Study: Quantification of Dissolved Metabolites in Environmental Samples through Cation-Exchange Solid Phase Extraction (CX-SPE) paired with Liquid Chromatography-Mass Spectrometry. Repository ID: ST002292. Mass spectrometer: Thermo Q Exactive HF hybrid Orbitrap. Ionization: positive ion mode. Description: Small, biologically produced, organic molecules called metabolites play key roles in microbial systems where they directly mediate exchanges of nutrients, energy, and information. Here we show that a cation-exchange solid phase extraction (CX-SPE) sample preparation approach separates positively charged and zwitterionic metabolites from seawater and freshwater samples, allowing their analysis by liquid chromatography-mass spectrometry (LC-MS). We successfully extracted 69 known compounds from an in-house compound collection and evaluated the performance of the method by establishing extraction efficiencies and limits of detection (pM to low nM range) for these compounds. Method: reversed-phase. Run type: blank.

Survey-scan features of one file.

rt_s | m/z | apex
763 | 244.191 | 3.3e5
763 | 464.395 | 2.6e5
763 | 431.385 | 2.1e5
763 | 181.014 | 1.1e5
763 | 226.180 | 3.0e5
763 | 209.154 | 1.3e5
763 | 408.309 | 1.0e5
764 | 384.348 | 1.2e5
765 | 95.050 | 1.2e5
765 | 181.014 | 1.0e5
765 | 410.363 | 8.2e4
766 | 91.030 | 1.4e5
766 | 94.546 | 1.2e5
766 | 326.378 | 1.1e5
766 | 336.326 | 5.4e5
767 | 102.092 | 1.9e5
768 | 95.050 | 1.3e5
768 | 420.369 | 2.1e5
771 | 181.014 | 1.1e5
771 | 102.092 | 2.0e5
772 | 490.411 | 1.3e5
772 | 378.222 | 9.7e4
773 | 95.050 | 1.4e5
773 | 386.342 | 3.0e5
773 | 91.030 | 1.4e5
773 | 181.014 | 1.0e5
776 | 102.092 | 2.0e5
776 | 371.316 | 1.1e5
776 | 416.338 | 1.1e5
776 | 421.293 | 2.0e5
777 | 326.378 | 1.6e5
777 | 446.385 | 1.4e5
778 | 95.050 | 1.1e5
778 | 188.564 | 1.9e5
778 | 181.015 | 1.1e5
783 | 102.092 | 2.0e5
783 | 510.280 | 2.9e5
783 | 91.030 | 1.5e5
783 | 555.338 | 8.7e4
783 | 527.307 | 8.1e4
784 | 90.526 | 3.5e5
784 | 105.045 | 1.0e5
785 | 143.060 | 2.7e5
785 | 321.315 | 3.6e5
785 | 111.541 | 2.2e5
785 | 422.295 | 2.2e5
785 | 383.400 | 1.6e5
785 | 229.675 | 4.8e5
785 | 138.995 | 2.2e5
785 | 224.012 | 1.6e5
785 | 463.321 | 1.4e5
785 | 237.661 | 1.3e5
785 | 360.324 | 1.2e5
785 | 130.522 | 8.4e4
786 | 413.267 | 1.9e5
786 | 436.343 | 1.4e5
786 | 222.488 | 8.2e4
786 | 181.015 | 1.3e5
787 | 95.050 | 1.3e5
787 | 392.238 | 2.7e5
787 | 102.092 | 2.0e5
789 | 628.196 | 1.5e5
793 | 423.308 | 1.9e5
795 | 95.050 | 1.2e5
798 | 181.014 | 1.3e5
799 | 188.564 | 2.0e5
800 | 156.991 | 1.6e5
800 | 95.050 | 1.2e5
801 | 91.030 | 1.4e5
802 | 181.014 | 1.2e5
803 | 181.014 | 1.2e5
804 | 91.030 | 1.5e5
805 | 181.014 | 1.1e5
808 | 181.014 | 1.3e5
810 | 94.546 | 1.3e5
810 | 419.316 | 2.6e5
811 | 91.030 | 1.4e5
811 | 215.090 | 1.4e5
813 | 188.564 | 1.6e5
815 | 91.030 | 1.4e5
816 | 102.092 | 2.1e5
817 | 95.050 | 1.1e5
819 | 205.017 | 2.1e5
819 | 433.332 | 1.4e5
820 | 91.030 | 1.5e5
820 | 181.015 | 1.4e5
820 | 702.214 | 9.2e4
822 | 216.095 | 1.0e5
824 | 368.154 | 1.2e5
826 | 181.014 | 1.3e5
828 | 181.014 | 1.3e5
829 | 91.030 | 1.6e5
830 | 447.347 | 8.8e4
833 | 553.390 | 1.1e5
834 | 91.030 | 1.4e5
834 | 216.096 | 9.5e4
835 | 181.014 | 1.4e5
837 | 91.030 | 1.3e5
838 | 91.030 | 1.5e5
839 | 368.389 | 1.3e5
839 | 181.015 | 1.6e5
840 | 91.030 | 1.3e5
841 | 112.018 | 2.8e5
842 | 447.347 | 1.2e5
842 | 209.107 | 1.5e5
843 | 141.984 | 9.1e4
843 | 91.030 | 1.5e5
844 | 181.015 | 1.4e5
846 | 181.015 | 1.3e5
848 | 776.233 | 8.8e4
849 | 181.015 | 1.4e5
850 | 91.030 | 1.4e5
850 | 94.546 | 8.2e4
850 | 95.050 | 9.1e4
850 | 564.430 | 1.0e5
851 | 91.030 | 1.3e5
852 | 484.473 | 1.2e5
853 | 181.015 | 1.3e5
853 | 131.534 | 4.9e5
855 | 181.015 | 1.3e5
856 | 536.166 | 4.0e5
856 | 216.096 | 1.0e5
857 | 139.988 | 2.3e5
857 | 181.014 | 1.4e5
858 | 91.030 | 1.5e5
860 | 91.030 | 1.3e5
862 | 181.014 | 1.4e5
863 | 698.500 | 8.1e4
863 | 91.030 | 1.4e5
864 | 132.531 | 2.0e5
865 | 560.521 | 1.1e5
866 | 559.518 | 2.3e5
866 | 582.594 | 1.3e5
866 | 91.030 | 1.4e5
869 | 91.030 | 1.4e5
871 | 214.943 | 1.5e5
871 | 512.505 | 5.0e5
875 | 91.030 | 1.4e5
877 | 614.518 | 5.5e5
877 | 318.210 | 2.3e5
877 | 110.060 | 1.4e5
877 | 553.370 | 1.3e5
882 | 447.347 | 5.7e5
883 | 610.185 | 4.6e5
884 | 181.015 | 1.5e5
885 | 231.875 | 9.9e4
886 | 587.549 | 2.1e5
886 | 610.625 | 1.0e5
889 | 447.347 | 8.9e4
892 | 91.030 | 1.4e5
892 | 412.744 | 1.0e5
893 | 685.436 | 3.7e5
893 | 216.097 | 9.3e4
894 | 91.030 | 1.4e5
896 | 181.015 | 1.4e5
906 | 593.599 | 2.1e5
906 | 91.030 | 1.3e5
907 | 684.204 | 2.2e5
907 | 264.160 | 1.4e5
907 | 216.940 | 1.0e5
908 | 233.872 | 9.5e4
910 | 91.030 | 1.2e5
910 | 679.432 | 1.3e5
917 | 647.460 | 4.4e5
921 | 91.030 | 1.3e5
922 | 107.050 | 4.4e5
924 | 91.030 | 1.2e5
926 | 101.116 | 3.1e5
926 | 91.030 | 1.4e5
926 | 110.522 | 1.1e5
927 | 152.107 | 2.4e5
930 | 210.113 | 1.1e5
932 | 91.030 | 1.3e5
934 | 568.567 | 1.3e5
934 | 110.522 | 8.6e4
938 | 110.522 | 8.1e4
938 | 447.348 | 1.0e5
940 | 155.154 | 2.5e5
945 | 132.048 | 1.3e5
951 | 568.567 | 2.3e5
971 | 146.980 | 2.4e5
972 | 223.988 | 2.5e5
972 | 132.102 | 2.1e5
1008 | 824.771 | 1.1e5
1014 | 284.041 | 9.5e4
1015 | 187.126 | 3.2e5
1016 | 432.239 | 1.2e5
1021 | 229.068 | 2.1e5
1024 | 852.802 | 1.0e5
1025 | 415.212 | 1.1e5
1026 | 162.907 | 9.8e4
1036 | 260.149 | 3.6e5
1059 | 395.241 | 8.3e4
1062 | 214.122 | 8.3e4
1062 | 214.180 | 1.1e5
1062 | 144.982 | 5.4e5
1062 | 250.178 | 1.3e5
1062 | 397.090 | 9.7e4
1063 | 282.131 | 5.1e5
1063 | 108.081 | 2.1e5
1065 | 382.057 | 1.7e5
1067 | 365.230 | 8.1e4
1073 | 122.097 | 3.9e5
1073 | 200.147 | 1.5e5
1073 | 94.066 | 4.2e5
1075 | 228.084 | 1.5e5
1075 | 241.173 | 9.1e4
1077 | 233.111 | 9.3e4
1078 | 181.145 | 5.3e5
1078 | 123.092 | 4.2e5
1078 | 206.140 | 4.2e5
1078 | 169.145 | 3.8e5
1078 | 137.107 | 3.6e5
1078 | 173.082 | 3.2e5
1078 | 178.134 | 2.9e5
1078 | 156.113 | 2.9e5
1078 | 110.084 | 2.9e5
1078 | 183.161 | 2.8e5
1078 | 98.097 | 2.7e5
1078 | 127.123 | 2.7e5
1078 | 101.108 | 2.5e5
1078 | 144.113 | 2.2e5
1078 | 248.187 | 2.1e5
1078 | 235.167 | 2.1e5
1078 | 141.139 | 2.0e5
1078 | 221.151 | 2.0e5
1078 | 232.156 | 1.9e5
1078 | 197.140 | 1.9e5
1078 | 203.104 | 1.8e5
1078 | 236.187 | 1.7e5
1078 | 238.166 | 1.7e5
1078 | 194.165 | 1.6e5
1078 | 224.114 | 1.5e5
1078 | 199.155 | 1.5e5
1078 | 259.167 | 1.4e5
1078 | 211.155 | 1.4e5
1078 | 246.171 | 1.4e5
1078 | 198.160 | 1.4e5
1078 | 141.113 | 1.2e5
1078 | 167.118 | 1.2e5
1078 | 277.214 | 9.7e4
1078 | 244.131 | 8.8e4
1078 | 114.092 | 4.8e5
1078 | 96.081 | 4.4e5
1078 | 220.156 | 4.3e5
1078 | 180.124 | 4.3e5
1078 | 193.145 | 4.2e5
1078 | 191.129 | 4.1e5
1078 | 195.160 | 4.0e5
1078 | 141.102 | 4.0e5
1078 | 168.150 | 4.0e5
1078 | 221.176 | 3.9e5
1078 | 219.135 | 3.7e5
1078 | 222.171 | 3.6e5
1078 | 207.161 | 3.6e5
1078 | 131.118 | 3.5e5
1078 | 208.156 | 3.5e5
1078 | 142.134 | 3.4e5
1078 | 217.120 | 3.4e5
1078 | 196.156 | 3.1e5
1078 | 209.176 | 2.9e5
1078 | 218.140 | 2.7e5
1078 | 162.103 | 2.7e5
1078 | 205.145 | 2.5e5
1078 | 247.167 | 2.5e5
1078 | 223.192 | 2.4e5
1078 | 158.129 | 2.3e5
1078 | 197.176 | 2.3e5
1078 | 182.129 | 2.3e5
1078 | 234.171 | 2.3e5
1078 | 219.160 | 2.3e5
1078 | 222.098 | 2.2e5
1078 | 210.135 | 2.2e5
1078 | 156.150 | 2.1e5
1078 | 184.108 | 2.0e5
1078 | 224.187 | 1.9e5
1078 | 263.198 | 1.9e5
1078 | 210.171 | 1.8e5
1078 | 249.182 | 1.8e5
1078 | 110.522 | 1.7e5
1078 | 184.144 | 1.7e5
1078 | 209.140 | 1.6e5
1078 | 196.144 | 1.5e5
1078 | 171.160 | 1.4e5
1078 | 180.113 | 1.4e5
1078 | 184.181 | 1.3e5
1078 | 169.072 | 1.3e5
1078 | 275.198 | 1.3e5
1078 | 260.162 | 1.3e5
1078 | 237.182 | 1.2e5
1078 | 276.193 | 1.2e5
1078 | 169.134 | 1.0e5
1078 | 263.125 | 9.7e4
1078 | 250.166 | 9.5e4
1078 | 223.167 | 9.2e4
1078 | 289.214 | 8.6e4
1079 | 169.108 | 4.5e5
1079 | 130.134 | 2.2e5
1079 | 170.129 | 1.9e5
1079 | 135.092 | 1.8e5
1079 | 224.151 | 1.6e5
1079 | 203.129 | 1.5e5
1079 | 176.118 | 1.4e5
1079 | 147.079 | 1.5e5
1080 | 178.991 | 4.7e5
